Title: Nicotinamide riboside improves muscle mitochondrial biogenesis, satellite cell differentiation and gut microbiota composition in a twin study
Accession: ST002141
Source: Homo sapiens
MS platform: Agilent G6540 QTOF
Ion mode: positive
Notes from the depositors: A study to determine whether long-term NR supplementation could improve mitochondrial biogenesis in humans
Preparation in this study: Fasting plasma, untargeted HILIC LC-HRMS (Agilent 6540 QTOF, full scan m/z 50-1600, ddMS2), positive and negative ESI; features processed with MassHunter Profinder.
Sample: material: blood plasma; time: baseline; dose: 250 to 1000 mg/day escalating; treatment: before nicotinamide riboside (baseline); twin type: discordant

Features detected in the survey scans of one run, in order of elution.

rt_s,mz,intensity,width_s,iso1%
480,165.112,5.0e2,11,-
480,195.187,4.9e2,9,-
480,358.367,4.5e2,28,-
481,156.077,5.0e2,5,-
481,469.392,4.1e2,5,-
481,437.346,5.5e2,17,-
482,556.442,7.6e2,9,-
482,242.222,4.0e2,4,-
482,364.335,3.8e2,9,-
483,182.986,6.3e2,7,-
483,537.533,5.0e2,13,-
483,104.070,1.1e3,7,-
483,141.958,6.9e2,15,-
483,239.084,5.1e2,5,-
483,199.144,5.0e2,5,-
483,89.060,5.0e2,4,-
484,276.197,9.2e2,6,-
484,225.132,6.1e2,12,-
484,565.566,5.3e2,39,-
484,139.051,4.2e2,9,-
484,226.182,4.9e2,20,-
484,308.295,4.5e2,6,-
484,239.149,4.0e2,9,-
485,393.290,4.9e2,26,-
485,112.039,4.8e2,7,-
485,178.124,4.5e2,8,-
485,212.145,4.0e2,6,-
486,243.288,5.1e2,17,-
487,177.956,9.3e2,4,-
487,193.973,7.6e2,4,-
487,340.353,5.6e2,12,-
487,124.039,4.0e2,2,-
488,359.903,1.9e3,5,-
488,64.016,1.4e3,20,-
488,516.822,7.5e2,7,-
488,425.367,3.8e2,7,-
489,84.959,1.9e3,9,-
489,578.794,1.4e3,4,-
489,604.788,7.3e2,2,-
489,412.862,6.0e2,5,-
489,682.749,6.0e2,4,-
489,542.821,5.1e2,5,-
489,646.778,4.2e2,7,-
489,344.876,2.4e3,4,-
489,318.877,2.1e3,6,-
489,474.836,1.7e3,4,-
489,385.902,1.6e3,5,-
489,386.863,8.2e2,10,-
489,188.919,4.9e2,7,-
489,453.891,4.8e2,4,-
489,620.778,4.0e2,6,-
490,140.917,6.6e2,4,-
490,391.863,5.6e2,4,-
490,296.970,5.1e2,9,-
490,422.833,5.0e2,6,-
490,157.170,4.4e2,2,-
491,382.379,1.3e3,18,-
491,256.947,5.8e2,6,-
491,413.266,5.6e2,10,-
491,245.916,4.0e2,9,-
491,323.931,1.2e3,14,-
491,307.914,6.5e2,15,-
491,454.849,4.2e2,10,-
492,136.112,8.1e2,15,-
492,364.958,4.5e2,11,-
492,438.806,3.8e2,4,-
492,235.002,8.6e2,4,-
492,152.118,7.8e2,22,-
492,364.339,6.7e2,4,-
493,556.443,5.8e2,12,-
493,145.985,5.6e2,6,-
494,225.131,4.3e2,13,-
495,235.000,1.6e3,27,-
495,266.888,5.7e2,12,-
495,377.324,3.9e2,11,-
495,282.906,1.4e3,12,-
495,380.337,7.3e2,15,-
495,565.567,4.5e2,3,-
495,239.080,4.1e2,12,-
496,244.189,6.1e2,9,-
496,364.343,5.5e2,6,-
497,336.326,5.5e2,7,-
497,103.049,4.6e2,4,-
497,239.151,4.8e2,4,-
498,226.159,6.3e2,5,-
498,157.170,6.1e2,4,-
498,157.134,4.7e2,10,-
499,664.459,1.1e3,9,-
499,384.405,4.7e2,8,-
499,203.064,4.1e2,8,-
499,148.112,4.0e2,13,-
499,211.002,5.8e2,10,-
499,226.181,4.3e2,7,-
500,227.174,6.3e2,12,-
500,308.293,6.4e2,21,-
500,384.402,5.9e2,18,-
501,152.947,9.9e2,4,-
501,136.931,5.1e2,43,-
501,924.013,3.9e2,5,-
502,239.149,6.0e2,9,-
502,350.328,6.3e2,5,-
502,527.432,5.0e2,5,-
502,346.009,4.4e2,12,-
502,223.214,4.1e2,4,-
503,382.377,7.6e2,7,-
503,288.290,1.4e3,78,-
504,503.959,1.0e3,3,-
504,237.232,8.0e2,6,-
504,123.055,4.9e2,9,-
504,165.112,4.8e2,19,-
504,462.931,4.2e2,2,-
505,378.981,1.3e3,4,-
505,428.336,4.2e2,13,-
505,584.473,4.1e2,27,-
505,218.982,1.0e3,28,-
505,364.341,6.9e2,15,-
505,226.183,4.7e2,9,-
506,658.509,4.2e2,43,-
506,114.092,5.3e2,8,-
507,225.133,4.0e2,7,-
508,124.039,4.3e2,9,-
508,168.122,7.9e2,8,-
508,468.392,6.1e2,6,-
508,168.016,4.3e2,13,-
509,112.039,5.5e2,14,-
510,182.985,6.7e2,4,-
510,142.097,6.6e2,10,-
510,151.035,4.9e2,23,-
510,152.945,5.4e2,10,-
510,203.065,4.7e2,9,-
511,300.217,4.4e2,4,-
511,275.934,4.0e2,9,-
513,384.399,5.3e2,6,-
513,237.231,4.4e2,8,-
514,272.233,4.4e2,10,-
514,172.956,3.9e2,11,-
514,600.469,3.8e2,13,-
514,347.016,6.3e2,9,-
514,178.124,4.6e2,8,-
514,311.313,3.9e2,33,-
515,225.131,6.1e2,24,-
515,924.016,3.9e2,9,-
516,316.321,6.1e2,20,-
516,312.362,7.7e2,14,-
516,208.133,5.5e2,7,-
516,239.081,4.9e2,20,-
516,369.384,4.7e2,9,-
516,393.290,4.7e2,12,-
517,218.985,9.1e2,10,-
517,384.406,6.5e2,4,-
517,279.160,4.9e2,11,-
517,538.537,3.8e2,7,-
517,195.185,5.5e2,14,-
517,90.935,4.9e2,9,-
518,340.350,5.2e2,20,-
518,271.916,4.5e2,6,-
519,227.155,5.9e2,7,-
519,226.179,5.6e2,7,-
519,111.055,5.2e2,10,-
519,148.112,4.9e2,4,-
519,123.055,4.8e2,7,-
519,242.221,3.9e2,5,-
519,237.232,6.5e2,6,-
519,556.441,6.4e2,21,-
519,527.433,4.9e2,12,-
519,322.286,4.7e2,9,-
519,395.356,4.6e2,18,-
520,145.985,5.1e2,31,-
521,114.056,5.3e2,4,-
521,147.055,4.5e2,13,-
521,243.288,5.0e2,22,-
521,308.293,4.6e2,6,-
521,347.018,4.1e2,15,-
522,212.145,7.1e2,11,-
524,195.149,4.9e2,5,-
524,139.123,1.0e3,7,-
525,380.337,5.6e2,16,-
525,166.123,4.4e2,10,-
526,364.337,4.4e2,4,-
526,124.039,4.2e2,8,-
527,413.266,4.7e2,10,-
527,226.182,4.7e2,9,-
527,271.919,4.2e2,2,-
527,227.175,7.3e2,21,-
527,377.324,5.0e2,11,-
527,289.291,4.6e2,4,-
528,272.232,6.1e2,5,-
528,282.906,5.7e2,9,-
528,199.130,5.0e2,16,-
530,468.388,9.3e2,66,-
530,675.675,6.4e2,15,-
530,151.036,4.6e2,15,-
531,395.356,4.1e2,4,-
532,437.345,7.6e2,21,-
532,157.169,4.7e2,6,-
533,208.135,6.5e2,10,-
533,428.337,5.9e2,16,-
533,165.112,5.0e2,9,-
533,325.201,4.1e2,28,-
533,382.380,9.3e2,39,-
